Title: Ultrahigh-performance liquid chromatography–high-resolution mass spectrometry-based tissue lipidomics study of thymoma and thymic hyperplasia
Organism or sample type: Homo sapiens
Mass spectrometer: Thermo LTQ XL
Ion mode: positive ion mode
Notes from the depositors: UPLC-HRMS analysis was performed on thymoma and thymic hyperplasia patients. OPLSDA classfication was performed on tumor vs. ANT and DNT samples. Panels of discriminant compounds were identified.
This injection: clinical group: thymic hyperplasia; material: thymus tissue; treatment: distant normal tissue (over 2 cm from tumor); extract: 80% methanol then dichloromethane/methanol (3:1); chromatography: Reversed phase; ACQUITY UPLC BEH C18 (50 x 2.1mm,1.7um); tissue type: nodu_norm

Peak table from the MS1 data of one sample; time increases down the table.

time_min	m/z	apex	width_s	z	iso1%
6.83	356.940	2.7e3	25	-	-
6.85	429.418	1.2e4	45	-	-
6.85	784.618	7.8e3	10	1	35
6.85	522.596	6.1e3	11	1	30
6.85	384.370	4.5e3	54	-	-
6.85	759.635	3.3e3	14	-	-
6.85	385.360	3.0e3	16	-	-
6.85	430.396	2.8e3	26	-	-
6.85	344.228	2.7e3	21	-	-
6.86	265.196	4.7e3	11	-	-
6.86	388.253	2.7e3	19	-	-
6.88	632.524	4.3e4	10	1	37
6.88	184.073	5.9e3	9	-	-
6.88	556.530	2.9e3	16	-	-
6.90	660.555	1.1e4	10	1	56
6.90	428.391	4.1e3	57	-	-
6.90	384.322	3.4e3	11	-	-
6.90	818.604	3.4e3	11	-	-
6.91	760.595	5.7e3	14	-	-
6.91	758.633	5.1e3	14	-	-
6.93	904.589	1.2e4	10	1	50
6.93	690.543	5.4e3	11	1	39
6.93	338.320	5.1e3	5	-	-
6.93	339.335	2.9e3	18	-	-
6.93	145.017	2.9e3	93	-	-
6.93	186.149	2.7e3	22	-	-
6.95	792.551	4.4e3	12	-	-
6.95	663.451	4.3e3	45	-	-
6.95	428.338	3.0e3	10	-	-
6.95	430.397	2.9e3	22	-	-
6.96	524.502	6.6e3	10	-	-
6.96	842.522	3.9e3	15	-	-
6.96	666.602	3.5e3	40	-	-
6.96	124.039	2.9e3	35	-	-
6.98	429.350	4.5e3	9	-	-
6.98	178.159	3.0e3	71	-	-
6.98	966.033	2.9e3	8	-	-
7.00	200.142	6.5e3	10	-	-
7.02	384.336	1.0e4	15	-	-
7.02	438.466	3.2e3	11	-	-
7.03	758.527	5.7e3	11	-	-
7.03	494.549	5.3e3	9	-	-
7.03	1157.011	4.7e3	14	-	-
7.03	429.432	4.4e3	29	-	-
7.03	429.358	4.0e3	9	-	-
7.03	160.181	3.2e3	23	-	-
7.03	525.506	3.1e3	13	-	-
7.05	884.841	3.7e3	14	1	61
7.07	198.271	9.2e3	16	-	-
7.07	286.238	2.9e3	166	-	-
7.08	877.905	2.6e4	11	1	59
7.08	720.553	1.6e4	14	1	44
7.08	384.373	3.8e3	43	-	-
7.08	1158.015	3.6e3	16	-	-
7.08	676.680	3.0e3	9	-	-
7.10	774.541	1.2e4	12	1	55
7.10	762.581	2.8e3	6	-	-
7.12	784.554	5.1e3	21	-	-
7.12	784.628	4.7e3	17	-	-
7.12	717.572	3.5e3	5	-	-
7.13	717.589	1.2e4	15	1	41
7.13	429.343	4.5e3	8	-	-
7.13	187.047	4.1e3	13	-	-
7.15	425.373	3.4e3	26	-	-
7.17	759.550	3.0e3	7	-	-
7.19	792.589	3.5e4	14	1	40
7.19	429.396	1.7e4	4	-	-
7.19	120.044	9.7e3	52	-	-
7.19	747.571	9.3e3	15	1	21
7.19	784.564	9.0e3	15	-	-
7.19	338.335	6.2e3	12	-	-
7.19	168.016	3.7e3	17	-	-
7.20	966.025	3.6e3	38	-	-
7.20	270.207	3.5e3	25	-	-
7.22	812.605	9.5e3	16	-	-
7.22	180.102	4.1e3	12	-	-
7.24	746.569	2.5e4	13	-	-
7.24	429.392	1.0e4	34	-	-
7.24	200.137	6.1e3	4	-	-
7.24	429.434	4.0e3	28	-	-
7.24	168.123	3.9e3	22	-	-
7.24	141.138	3.4e3	41	-	-
7.24	296.186	3.2e3	49	-	-
7.25	384.336	1.1e4	22	-	-
7.25	200.141	5.9e3	6	-	-
7.27	692.558	3.5e3	12	-	-
7.29	796.583	1.3e4	13	1	43
7.29	438.466	1.2e4	10	1	31
7.29	800.551	4.1e3	34	-	-
7.29	615.175	3.1e3	11	-	-
7.31	198.274	9.7e3	11	-	-
7.31	200.140	6.9e3	9	-	-
7.31	338.328	6.5e3	13	-	-
7.31	638.214	4.8e3	9	1	49
7.31	380.316	3.0e3	10	-	-
7.31	793.088	2.8e3	10	-	-
7.32	614.176	1.2e4	8	1	32
7.32	287.074	3.9e3	12	-	-
7.36	109.076	7.3e3	10	-	-
7.36	129.102	3.1e3	38	-	-
7.37	568.566	2.8e4	11	1	34
7.37	749.539	3.4e3	11	-	-
7.39	144.102	6.1e3	9	-	-
7.39	429.385	3.0e3	12	-	-
7.41	200.141	5.6e3	6	-	-
7.41	429.345	5.1e3	22	-	-
7.41	740.533	3.5e3	8	-	-
7.43	718.585	4.5e3	9	-	-
7.43	612.197	4.1e3	9	-	-
7.44	780.633	4.0e3	42	-	-
7.44	131.118	3.4e3	25	-	-
7.46	429.338	3.3e3	5	-	-
7.46	531.497	3.3e3	10	-	-
7.48	718.573	6.3e3	27	-	-
7.48	184.181	2.9e3	19	-	-
7.50	660.639	3.6e3	39	-	-
7.50	338.320	3.4e3	19	-	-
7.51	200.146	5.4e3	8	-	-
7.51	724.605	3.7e3	18	1	51
7.51	385.342	3.5e3	18	-	-
7.53	200.143	5.4e3	19	-	-
7.53	675.675	3.5e3	20	-	-
7.53	339.332	3.5e3	16	-	-
7.53	161.071	2.9e3	14	-	-
7.55	696.576	4.0e3	13	-	-
7.55	742.609	3.4e3	7	-	-
7.55	385.361	3.1e3	24	-	-
7.57	429.395	1.5e4	17	1	19
7.57	429.350	4.5e3	14	-	-
7.57	429.380	4.4e3	16	-	-
7.58	522.523	7.7e3	8	-	-
7.58	820.620	3.9e3	24	1	56
7.58	158.118	3.1e3	31	-	-
7.58	218.061	2.9e3	42	-	-
7.60	384.336	1.3e4	30	-	-
7.62	117.138	4.3e3	11	-	-
7.62	747.511	2.7e3	6	-	-
7.63	772.584	3.9e4	14	1	46
7.63	520.580	1.6e4	28	1	38
7.63	429.417	1.6e4	19	1	18
7.63	767.685	8.3e3	13	-	-
7.63	429.355	5.6e3	5	-	-
7.63	784.607	3.8e3	5	-	-
7.63	523.527	3.0e3	5	-	-
7.65	742.539	4.2e4	15	-	-
7.65	442.399	5.9e3	11	-	-
7.67	674.511	1.2e4	13	1	37
7.67	746.508	5.8e3	14	-	-
7.67	836.601	3.0e3	15	-	-
7.69	385.343	4.6e3	5	-	-
7.69	594.581	3.9e3	9	-	-
7.69	572.441	3.4e3	15	-	-
7.69	753.550	2.8e3	13	-	-
7.69	213.005	2.7e3	98	-	-
7.69	161.107	2.7e3	23	-	-
7.70	811.603	3.8e4	16	-	-
7.70	508.580	9.6e3	17	1	40
7.70	166.086	4.1e3	11	-	-
7.70	133.105	3.5e3	25	-	-
7.70	516.424	2.9e3	27	-	-
7.70	444.398	2.7e3	42	-	-
7.72	768.552	9.9e3	12	-	-
7.72	200.137	5.7e3	9	-	-
7.72	798.599	4.5e3	12	-	-
7.74	152.070	4.3e3	14	-	-
7.74	160.181	2.7e3	10	-	-
7.74	430.424	2.7e3	13	-	-
7.75	772.524	2.9e3	19	-	-
7.75	393.290	2.7e3	39	-	-
7.77	200.140	6.3e3	16	-	-
7.77	384.364	4.1e3	6	-	-
7.77	722.524	4.0e3	16	-	-
7.77	747.616	3.7e3	9	-	-
7.77	1157.010	3.6e3	13	1	70
7.77	551.305	3.4e3	6	-	-
7.77	144.982	3.0e3	7	-	-
7.77	1068.777	2.8e3	8	-	-
7.79	1046.792	1.7e4	11	1	69
7.79	764.573	1.5e4	11	1	54
7.79	1000.787	6.4e3	13	1	66
7.79	750.515	3.5e3	17	-	-
7.79	429.366	3.4e3	10	-	-
7.79	117.102	3.2e3	17	-	-
7.79	229.199	2.9e3	47	-	-
7.81	776.558	1.6e4	20	1	43
7.81	582.508	8.4e3	17	1	39
7.81	701.409	5.6e3	14	-	-
7.81	732.494	5.0e3	9	-	-
7.81	775.553	4.1e3	6	-	-
7.81	754.535	2.8e3	11	-	-
7.81	312.363	2.7e3	27	-	-
7.82	736.542	2.4e4	11	1	47
7.82	102.129	1.0e4	8	-	-
7.82	1091.850	8.0e3	10	1	66
7.82	685.434	7.1e3	10	1	61
7.82	731.490	6.3e3	9	-	-
7.82	669.622	4.2e3	20	-	-
7.82	1069.777	3.8e3	4	-	-
7.82	232.050	3.0e3	66	-	-
7.82	851.547	2.8e3	15	-	-
